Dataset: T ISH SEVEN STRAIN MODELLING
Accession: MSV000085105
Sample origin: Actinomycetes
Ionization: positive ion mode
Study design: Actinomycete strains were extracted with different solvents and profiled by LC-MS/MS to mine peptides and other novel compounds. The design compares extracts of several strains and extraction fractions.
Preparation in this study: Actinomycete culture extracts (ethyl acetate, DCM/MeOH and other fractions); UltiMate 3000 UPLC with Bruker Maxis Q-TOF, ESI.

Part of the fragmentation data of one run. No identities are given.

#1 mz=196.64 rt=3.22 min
50.36 [7]
55.37 [51]
69.82 [8]
72.16 [7]
72.97 [7]
73.59 [40]
82.99 [19]
87.37 [12]
87.39 [22]
110.72 [8]
120.98 [8]
135.82 [8]
136.45 [8]
138.02 [10]
183.90 [8]
196.51 [9]
196.56 [33]
196.59 [24]
196.64 [100]
196.69 [21]
196.72 [32]
196.74 [12]

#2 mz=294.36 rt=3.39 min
73.58 [12]
82.99 [6]
84.19 [3]
87.40 [7]
104.03 [2]
115.24 [3]
183.98 [3]
192.43 [2]
196.56 [9]
196.64 [34]
196.72 [9]
201.96 [15]
202.04 [55]
202.13 [17]
221.48 [100]
294.33 [43]

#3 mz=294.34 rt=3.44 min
73.59 [17]
82.99 [5]
87.40 [6]
87.99 [2]
90.16 [3]
108.15 [2]
130.04 [3]
147.70 [3]
150.12 [2]
183.61 [3]
183.91 [5]
196.56 [12]
196.64 [33]
196.72 [11]
201.96 [17]
202.04 [58]
221.48 [100]
294.35 [50]

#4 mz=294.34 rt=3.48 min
73.58 [17]
81.03 [3]
83.00 [6]
87.37 [4]
87.40 [6]
90.13 [3]
138.01 [2]
176.88 [3]
183.98 [4]
196.57 [11]
196.65 [33]
196.73 [9]
196.81 [3]
202.05 [56]
221.48 [100]
238.19 [2]
273.14 [2]
294.33 [51]

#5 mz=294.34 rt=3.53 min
73.59 [15]
83.00 [6]
87.40 [6]
89.76 [3]
166.03 [2]
196.57 [10]
196.65 [34]
196.73 [8]
199.88 [2]
202.05 [58]
221.48 [100]
241.24 [2]
246.30 [2]
294.35 [49]

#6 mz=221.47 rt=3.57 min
73.58 [17]
83.00 [6]
87.40 [7]
92.28 [2]
107.48 [3]
123.31 [3]
171.33 [3]
183.63 [3]
196.57 [10]
196.65 [32]
196.73 [9]
201.96 [15]
202.04 [56]
214.19 [2]
221.47 [100]

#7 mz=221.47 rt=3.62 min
53.89 [3]
73.58 [16]
73.58 [5]
82.99 [8]
86.83 [3]
87.37 [3]
87.40 [7]
87.42 [5]
127.00 [3]
183.98 [4]
196.52 [4]
196.56 [11]
196.60 [8]
196.61 [3]
196.64 [31]
196.67 [4]
196.69 [5]
196.72 [12]
201.96 [14]
202.04 [57]
202.13 [14]
221.46 [100]

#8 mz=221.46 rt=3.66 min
65.08 [3]
69.91 [3]
73.57 [13]
83.00 [6]
85.25 [3]
87.40 [6]
183.92 [3]
196.56 [10]
196.64 [33]
196.73 [10]
201.96 [15]
202.05 [56]
221.46 [100]

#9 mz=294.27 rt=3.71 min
73.57 [8]
73.58 [12]
82.99 [6]
87.37 [3]
87.40 [6]
87.42 [3]
183.99 [4]
196.51 [3]
196.56 [11]
196.59 [6]
196.64 [32]
196.69 [6]
196.72 [9]
201.96 [17]
201.99 [3]
202.05 [56]
202.13 [14]
221.47 [100]
274.02 [3]
294.26 [6]
294.30 [44]
294.34 [9]

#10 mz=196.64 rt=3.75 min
55.36 [56]
61.60 [8]
64.60 [8]
73.58 [48]
76.73 [9]
80.53 [7]
82.99 [23]
87.40 [23]
112.00 [7]
117.84 [8]
121.81 [7]
140.89 [8]
174.36 [9]
183.63 [8]
183.99 [12]
189.88 [8]
196.56 [36]
196.60 [24]
196.63 [18]
196.64 [100]
196.69 [21]
196.72 [28]

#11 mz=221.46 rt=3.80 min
73.57 [14]
83.00 [7]
87.37 [3]
87.40 [7]
87.42 [4]
90.14 [3]
121.31 [3]
159.60 [3]
183.93 [3]
184.07 [4]
196.51 [3]
196.56 [7]
196.59 [9]
196.64 [30]
196.66 [6]
196.72 [10]
196.80 [3]
201.96 [15]
202.05 [57]
202.07 [4]
202.13 [16]
221.47 [100]

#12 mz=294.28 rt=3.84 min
70.07 [2]
74.69 [2]
82.99 [6]
87.40 [6]
91.11 [2]
135.04 [2]
169.70 [3]
196.52 [4]
196.56 [12]
196.64 [33]
196.72 [10]
202.05 [58]
220.94 [3]
221.47 [100]
265.94 [3]
294.29 [42]

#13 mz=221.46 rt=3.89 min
73.56 [3]
73.57 [15]
82.99 [5]
87.40 [6]
89.99 [2]
91.09 [2]
95.02 [3]
107.09 [2]
116.98 [2]
184.00 [5]
196.57 [11]
196.65 [33]
196.73 [12]
201.97 [17]
202.05 [56]
221.46 [100]

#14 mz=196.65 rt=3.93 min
55.37 [57]
56.35 [8]
64.02 [7]
73.58 [48]
82.99 [18]
87.37 [8]
87.40 [23]
87.42 [11]
92.76 [8]
136.17 [9]
136.54 [10]
156.68 [8]
158.45 [8]
161.83 [8]
184.01 [11]
196.56 [30]
196.58 [10]
196.59 [23]
196.64 [100]
196.69 [13]
196.72 [39]

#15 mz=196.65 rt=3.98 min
55.37 [54]
57.20 [8]
72.52 [8]
73.57 [10]
73.58 [42]
74.68 [9]
82.99 [16]
87.38 [14]
87.40 [21]
89.23 [8]
105.88 [7]
125.13 [7]
130.08 [8]
138.02 [8]
180.95 [8]
196.52 [10]
196.57 [36]
196.60 [19]
196.65 [100]
196.70 [16]
196.73 [27]
196.75 [11]

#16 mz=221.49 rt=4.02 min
73.57 [16]
83.00 [7]
87.40 [6]
166.05 [2]
183.21 [3]
184.00 [4]
196.57 [10]
196.65 [33]
196.73 [11]
201.96 [17]
202.05 [58]
221.49 [100]

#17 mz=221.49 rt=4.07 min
54.73 [3]
62.72 [3]
73.58 [7]
73.59 [12]
73.59 [4]
76.56 [3]
83.00 [6]
87.38 [3]
87.40 [7]
87.42 [3]
157.80 [3]
173.91 [3]
183.78 [3]
196.57 [11]
196.60 [8]
196.65 [34]
196.70 [5]
196.73 [11]
201.97 [16]
202.05 [57]
202.13 [13]
221.49 [100]

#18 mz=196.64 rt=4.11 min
55.37 [54]
73.58 [47]
83.00 [16]
87.37 [12]
87.40 [22]
88.87 [7]
90.14 [9]
90.93 [8]
100.10 [8]
115.39 [8]
144.40 [8]
183.33 [8]
183.92 [9]
183.99 [9]
196.56 [30]
196.60 [22]
196.65 [100]
196.68 [8]
196.69 [10]
196.72 [29]
196.74 [11]
196.80 [9]

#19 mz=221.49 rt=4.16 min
51.52 [3]
73.58 [16]
83.00 [6]
87.07 [2]
87.38 [4]
87.40 [6]
87.41 [3]
89.82 [2]
161.66 [3]
166.22 [3]
180.43 [3]
196.57 [11]
196.60 [7]
196.65 [32]
196.70 [6]
196.73 [9]
196.75 [4]
201.97 [16]
202.05 [56]
202.14 [16]
221.49 [100]

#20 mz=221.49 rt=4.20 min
73.56 [3]
73.57 [10]
73.57 [8]
73.58 [7]
83.00 [6]
87.40 [7]
87.42 [3]
89.95 [4]
122.18 [3]
196.49 [3]
196.52 [3]
196.55 [5]
196.57 [9]
196.60 [7]
196.65 [32]
196.70 [6]
196.73 [10]
201.97 [14]
202.03 [8]
202.05 [56]
202.13 [15]
221.50 [100]

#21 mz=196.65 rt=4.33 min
54.03 [7]
55.37 [46]
73.58 [43]
83.00 [19]
87.38 [10]
87.40 [16]
87.42 [12]
87.64 [9]
105.11 [7]
107.93 [9]
138.50 [9]
176.83 [8]
181.27 [7]
196.57 [28]
196.60 [26]
196.62 [8]
196.65 [100]
196.68 [8]
196.70 [19]
196.73 [29]
196.75 [7]
196.79 [8]

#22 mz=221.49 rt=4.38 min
66.07 [2]
73.58 [11]
83.00 [5]
87.40 [5]
169.17 [3]
183.96 [3]
196.56 [11]
196.64 [33]
196.72 [10]
202.05 [55]
221.49 [100]

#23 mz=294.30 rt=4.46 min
73.58 [15]
83.00 [5]
87.40 [6]
87.42 [3]
123.87 [3]
140.81 [3]
183.95 [3]
196.52 [5]
196.57 [11]
196.60 [7]
196.65 [32]
196.67 [4]
196.70 [8]
196.73 [10]
196.74 [3]
201.97 [16]
202.05 [56]
202.14 [16]
221.45 [3]
221.49 [100]
221.53 [3]
294.32 [50]

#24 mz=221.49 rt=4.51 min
67.75 [3]
72.00 [3]
73.58 [11]
83.00 [5]
87.40 [7]
87.42 [4]
88.70 [3]
144.69 [3]
183.87 [3]
183.94 [3]
196.55 [3]
196.57 [10]
196.60 [7]
196.65 [34]
196.70 [7]
196.73 [9]
201.96 [16]
202.05 [57]
202.13 [16]
221.46 [4]
221.49 [100]
221.53 [4]

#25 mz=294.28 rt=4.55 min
73.58 [14]
74.65 [3]
82.71 [2]
83.00 [6]
87.40 [7]
98.80 [2]
177.02 [2]
182.33 [2]
183.94 [2]
196.57 [9]
196.65 [36]
196.73 [10]
201.97 [16]
202.05 [55]
221.50 [100]
249.08 [3]
294.32 [46]

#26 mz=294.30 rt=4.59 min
73.58 [16]
83.00 [6]
87.40 [6]
106.63 [3]
111.93 [2]
130.03 [3]
169.84 [3]
184.80 [2]
196.57 [11]
196.65 [34]
196.73 [11]
202.05 [58]
221.49 [100]
223.13 [2]
273.07 [3]
294.31 [45]

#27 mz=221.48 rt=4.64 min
68.66 [3]
71.72 [3]
73.57 [17]
83.00 [7]
87.38 [3]
87.40 [6]
87.42 [3]
93.94 [3]
137.55 [3]
181.13 [3]
196.55 [3]
196.57 [11]
196.60 [9]
196.65 [34]
196.70 [6]
196.73 [11]
201.96 [14]
202.05 [58]
202.13 [15]
202.39 [3]
221.43 [3]
221.48 [100]

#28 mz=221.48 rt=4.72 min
62.15 [3]
65.40 [3]
71.26 [3]
73.58 [14]
83.00 [5]
87.38 [4]
87.40 [6]
87.43 [3]
90.11 [3]
109.14 [3]
183.71 [3]
183.86 [4]
183.93 [4]
196.57 [10]
196.60 [8]
196.65 [32]
196.70 [6]
196.73 [9]
201.96 [16]
202.05 [55]
202.13 [15]
221.48 [100]

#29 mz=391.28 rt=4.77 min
137.27 [3]
149.02 [13]
183.86 [4]
183.93 [3]
196.57 [10]
196.60 [8]
196.63 [4]
196.65 [33]
196.67 [5]
196.70 [5]
196.73 [10]
201.97 [16]
202.05 [55]
202.14 [15]
221.49 [100]
221.51 [4]
294.31 [46]
312.10 [5]
331.99 [18]
349.82 [3]
360.33 [3]
363.88 [4]

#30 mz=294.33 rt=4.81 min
73.59 [14]
83.00 [6]
84.99 [3]
87.40 [8]
87.42 [3]
91.86 [3]
96.33 [3]
116.97 [2]
136.59 [3]
163.91 [2]
184.00 [3]
196.57 [10]
196.65 [32]
196.73 [9]
196.81 [3]
202.05 [55]
221.49 [100]
257.12 [2]
294.34 [44]

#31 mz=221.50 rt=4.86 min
65.95 [2]
73.58 [17]
83.00 [6]
87.40 [6]
123.84 [3]
131.05 [3]
138.02 [3]
181.19 [3]
183.86 [4]
187.24 [3]
196.57 [11]
196.65 [35]
196.73 [11]
202.05 [58]
202.13 [15]
221.49 [100]

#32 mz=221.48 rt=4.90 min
52.91 [2]
60.00 [2]
68.35 [3]
73.58 [12]
83.00 [6]
85.09 [2]
87.40 [7]
99.88 [3]
184.01 [2]
196.57 [9]
196.65 [34]
196.73 [10]
202.05 [59]
221.48 [100]

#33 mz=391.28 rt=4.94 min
149.02 [14]
167.03 [4]
183.94 [3]
196.57 [9]
196.60 [8]
196.65 [32]
196.70 [5]
196.73 [11]
197.82 [3]
201.97 [13]
202.05 [55]
202.13 [15]
221.45 [4]
221.47 [100]
279.16 [3]
294.26 [7]
294.30 [45]
312.10 [3]
331.99 [18]
360.35 [4]
360.55 [3]
363.88 [5]

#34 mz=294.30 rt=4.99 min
73.56 [3]
73.57 [15]
83.00 [6]
87.40 [6]
91.62 [3]
144.10 [3]
156.00 [3]
159.86 [2]
196.57 [9]
196.65 [34]
196.73 [9]
201.97 [16]
202.05 [56]
221.48 [100]
272.72 [3]
294.29 [33]

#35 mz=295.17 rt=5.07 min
73.57 [6]
73.58 [13]
83.00 [7]
87.38 [4]
87.40 [5]
87.42 [4]
119.05 [4]
121.06 [4]
136.08 [60]
183.94 [4]
196.57 [9]
196.60 [8]
196.65 [32]
196.70 [5]
196.73 [10]
201.97 [15]
202.05 [58]
202.13 [16]
221.48 [100]
232.13 [6]
249.16 [37]
250.14 [46]

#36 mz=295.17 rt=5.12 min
73.57 [12]
82.99 [7]
87.38 [3]
87.40 [5]
87.42 [4]
119.05 [3]
123.27 [3]
136.08 [50]
196.57 [9]
196.60 [9]
196.65 [33]
196.70 [5]
196.73 [12]
196.99 [3]
201.97 [15]
202.05 [56]
202.13 [15]
221.43 [3]
221.46 [100]
232.13 [4]
249.16 [30]
250.14 [39]

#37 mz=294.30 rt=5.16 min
73.58 [12]
81.90 [3]
83.00 [5]
87.40 [6]
89.75 [3]
90.15 [3]
93.11 [2]
115.76 [3]
183.73 [2]
196.57 [12]
196.65 [34]
196.73 [11]
201.97 [18]
202.05 [57]
202.14 [17]
221.47 [100]
250.14 [3]
294.32 [39]

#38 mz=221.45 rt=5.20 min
73.58 [16]
82.99 [6]
87.38 [4]
87.40 [7]
87.42 [3]
183.95 [4]
196.57 [10]
196.60 [9]
196.63 [5]
196.65 [32]
196.68 [5]
196.70 [7]
196.73 [9]
196.75 [3]
198.23 [3]
201.97 [15]
202.03 [5]
202.06 [54]
202.08 [5]
202.14 [16]
221.45 [100]
221.47 [4]

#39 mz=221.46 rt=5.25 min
72.41 [3]
73.57 [14]
73.57 [7]
83.00 [7]
87.38 [4]
87.40 [7]
87.43 [4]
132.89 [3]
183.95 [3]
196.57 [10]
196.60 [10]
196.65 [34]
196.70 [5]
196.73 [12]
196.99 [3]
201.71 [3]
201.97 [17]
202.06 [55]
202.14 [15]
202.22 [4]
206.60 [3]
221.47 [100]

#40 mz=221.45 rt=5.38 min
53.91 [3]
58.98 [2]
73.57 [15]
78.90 [2]
82.99 [5]
87.38 [3]
87.40 [8]
105.93 [2]
138.02 [3]
140.95 [2]
161.94 [3]
183.96 [4]
196.65 [32]
196.73 [9]
202.06 [55]
221.46 [100]

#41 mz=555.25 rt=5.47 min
183.96 [3]
196.56 [10]
196.59 [7]
196.64 [34]
196.69 [6]
196.72 [11]
201.97 [15]
202.04 [7]
202.06 [56]
202.07 [8]
202.14 [15]
202.41 [3]
221.47 [100]
294.32 [48]
295.13 [8]
312.10 [4]
331.99 [19]
339.18 [3]
360.59 [4]
396.75 [3]
407.17 [5]
425.19 [100]

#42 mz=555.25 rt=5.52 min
183.53 [3]
196.57 [11]
196.60 [5]
196.62 [5]
196.65 [33]
196.70 [5]
196.73 [10]
201.97 [17]
202.06 [56]
202.14 [15]
221.43 [3]
221.48 [100]
294.28 [12]
294.32 [45]
294.36 [14]
295.13 [6]
312.10 [4]
331.99 [17]
360.59 [4]
363.89 [3]
407.17 [3]
425.19 [63]

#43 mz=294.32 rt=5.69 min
73.58 [13]
83.00 [4]
86.49 [2]
87.40 [8]
87.42 [4]
95.74 [3]
96.01 [3]
98.86 [3]
140.86 [3]
183.87 [3]
196.57 [9]
196.60 [7]
196.65 [33]
196.70 [4]
196.73 [10]
201.98 [15]
202.06 [57]
202.10 [3]
202.14 [14]
221.47 [100]
294.31 [46]
294.34 [10]

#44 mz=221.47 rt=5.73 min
53.33 [3]
60.03 [3]
73.57 [11]
73.58 [10]
83.00 [6]
87.36 [3]
87.37 [3]
87.40 [7]
87.42 [3]
90.14 [3]
138.02 [3]
196.52 [5]
196.56 [11]
196.60 [9]
196.65 [33]
196.69 [9]
196.73 [8]
201.98 [17]
202.06 [57]
202.14 [15]
202.22 [3]
221.47 [100]

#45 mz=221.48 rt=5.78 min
60.33 [3]
73.57 [3]
73.58 [17]
79.61 [3]
83.00 [6]
87.40 [6]
87.42 [3]
166.74 [3]
196.54 [3]
196.56 [10]
196.60 [9]
196.64 [32]
196.69 [6]
196.72 [10]
196.74 [3]
201.95 [3]
201.97 [15]
202.05 [55]
202.14 [16]
202.22 [3]
211.29 [3]
221.48 [100]

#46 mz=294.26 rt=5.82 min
73.57 [16]
83.00 [7]
87.40 [6]
113.93 [3]
117.67 [3]
168.08 [3]
172.95 [3]
183.28 [4]
183.86 [3]
196.57 [10]
196.65 [32]
196.73 [10]
202.05 [56]
221.48 [100]
250.31 [3]
274.56 [3]
294.28 [48]

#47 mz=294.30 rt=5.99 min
73.58 [14]
83.00 [4]
87.38 [5]
87.40 [7]
87.42 [4]
140.84 [3]
183.27 [3]
196.57 [11]
196.60 [9]
196.63 [5]
196.65 [30]
196.67 [4]
196.70 [8]
196.73 [10]
196.78 [3]
201.97 [15]
202.00 [3]
202.06 [54]
202.14 [15]
202.42 [3]
221.49 [100]
294.32 [45]

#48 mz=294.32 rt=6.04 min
73.23 [3]
73.58 [13]
74.15 [3]
83.00 [7]
87.40 [7]
130.17 [2]
142.88 [2]
167.17 [2]
183.26 [3]
196.57 [10]
196.65 [32]
196.73 [9]
202.05 [56]
221.49 [100]
294.32 [44]

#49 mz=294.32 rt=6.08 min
81.40 [3]
83.00 [6]
87.37 [3]
87.40 [5]
87.42 [4]
113.19 [3]
140.68 [3]
144.40 [3]
183.69 [4]
190.01 [3]
196.56 [11]
196.59 [8]
196.64 [33]
196.68 [4]
196.69 [5]
196.72 [11]
201.97 [15]
202.06 [57]
202.14 [17]
208.32 [3]
221.49 [100]
294.32 [44]

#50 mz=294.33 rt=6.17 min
82.76 [3]
83.00 [6]
87.37 [4]
87.40 [6]
90.10 [3]
112.70 [3]
114.07 [3]
183.26 [3]
183.91 [3]
196.57 [10]
196.60 [8]
196.64 [32]
196.69 [7]
196.72 [11]
201.97 [16]
202.03 [7]
202.05 [56]
202.13 [15]
202.22 [3]
221.49 [100]
294.21 [3]
294.34 [43]

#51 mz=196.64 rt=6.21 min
50.35 [8]
53.26 [8]
55.37 [52]
56.30 [7]
65.18 [7]
70.03 [7]
73.58 [42]
83.00 [18]
83.41 [7]
87.40 [24]
87.42 [12]
123.31 [8]
125.72 [8]
154.13 [8]
183.91 [9]
196.56 [35]
196.59 [22]
196.64 [100]
196.69 [20]
196.72 [33]

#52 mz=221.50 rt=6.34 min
54.02 [2]
65.09 [2]
73.58 [15]
83.00 [5]
87.40 [7]
90.09 [3]
95.90 [2]
138.02 [2]
183.89 [4]
196.56 [11]
196.64 [31]
196.72 [10]
201.97 [17]
202.05 [59]
202.91 [2]
221.49 [100]

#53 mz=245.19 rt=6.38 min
72.90 [2]
73.56 [4]
73.58 [12]
83.01 [6]
86.10 [31]
87.40 [8]
132.10 [4]
140.77 [3]
183.83 [4]
196.56 [11]
196.64 [33]
196.72 [11]
199.18 [21]
202.05 [57]
202.13 [15]
221.50 [100]
240.61 [3]

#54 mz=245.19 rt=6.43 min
73.57 [14]
73.58 [6]
83.00 [6]
86.10 [24]
87.37 [3]
87.40 [6]
132.10 [3]
159.92 [3]
196.56 [11]
196.60 [8]
196.64 [32]
196.67 [3]
196.69 [6]
196.73 [9]
196.80 [3]
199.18 [14]
201.97 [15]
202.05 [58]
202.13 [13]
202.16 [3]
221.47 [7]
221.49 [100]

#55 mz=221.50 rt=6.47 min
73.57 [15]
82.52 [3]
83.00 [7]
87.37 [4]
87.40 [7]
87.42 [3]
96.35 [2]
116.86 [3]
138.95 [2]
183.68 [3]
183.89 [3]
196.52 [3]
196.54 [3]
196.56 [10]
196.60 [8]
196.64 [33]
196.69 [5]
196.72 [11]
201.97 [14]
202.05 [55]
202.13 [14]
221.50 [100]

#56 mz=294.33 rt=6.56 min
73.58 [15]
77.90 [2]
83.00 [5]
87.40 [6]
87.42 [4]
93.13 [3]
122.60 [2]
141.11 [2]
191.05 [2]
196.56 [10]
196.64 [31]
196.72 [9]
202.05 [55]
214.36 [2]
221.49 [100]
256.09 [2]
294.31 [39]

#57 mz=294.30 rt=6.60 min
83.00 [5]
87.37 [3]
87.40 [7]
87.42 [3]
90.09 [4]
146.29 [3]
182.69 [3]
183.90 [4]
196.56 [11]
196.59 [6]
196.64 [33]
196.69 [5]
196.72 [10]
200.48 [3]
201.97 [14]
202.03 [8]
202.05 [55]
202.13 [14]
221.48 [100]
294.30 [43]
294.33 [12]
294.37 [3]

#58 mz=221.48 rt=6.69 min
51.66 [3]
67.03 [2]
68.44 [3]
73.58 [17]
74.46 [3]
83.00 [6]
87.40 [6]
183.89 [4]
196.56 [12]
196.64 [34]
196.72 [10]
201.96 [17]
202.05 [57]
221.48 [100]

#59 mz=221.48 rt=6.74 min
63.23 [3]
73.58 [16]
83.00 [5]
87.39 [7]
87.42 [3]
136.47 [3]
138.02 [3]
183.68 [3]
183.83 [3]
183.97 [3]
189.14 [3]
196.56 [11]
196.59 [8]
196.64 [33]
196.69 [5]
196.72 [10]
201.88 [3]
201.96 [16]
202.02 [6]
202.04 [56]
202.13 [16]
221.48 [100]

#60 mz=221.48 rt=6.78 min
73.57 [18]
83.00 [8]
87.40 [8]
93.32 [3]
149.72 [3]
150.29 [3]
182.31 [3]
183.68 [3]
183.83 [3]
196.56 [9]
196.60 [9]
196.61 [4]
196.64 [33]
196.69 [6]
196.72 [10]
201.96 [17]
202.04 [56]
202.07 [4]
202.13 [15]
202.48 [3]
221.45 [3]
221.48 [100]

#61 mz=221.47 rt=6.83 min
66.03 [3]
73.58 [11]
76.06 [3]
83.00 [7]
87.37 [4]
87.40 [7]
87.42 [3]
119.60 [3]
125.57 [3]
140.82 [3]
140.97 [3]
196.56 [12]
196.59 [8]
196.61 [4]
196.64 [33]
196.69 [5]
196.72 [11]
196.74 [3]
201.96 [15]
202.05 [57]
202.13 [15]
221.46 [100]

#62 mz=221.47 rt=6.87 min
61.97 [2]
70.33 [3]
73.58 [16]
83.00 [5]
85.63 [3]
87.40 [5]
94.13 [3]
133.09 [2]
134.13 [2]
177.11 [3]
183.18 [3]
183.82 [3]
196.56 [9]
196.64 [33]
196.72 [9]
201.96 [15]
202.05 [54]
221.47 [100]

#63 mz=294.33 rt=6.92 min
83.00 [6]
87.40 [7]
89.34 [3]
98.04 [2]
100.65 [2]
101.14 [2]
122.07 [3]
140.77 [3]
196.56 [10]
196.64 [32]
196.72 [10]
202.05 [57]
202.13 [16]
221.47 [100]
285.25 [2]
294.27 [40]
294.41 [4]
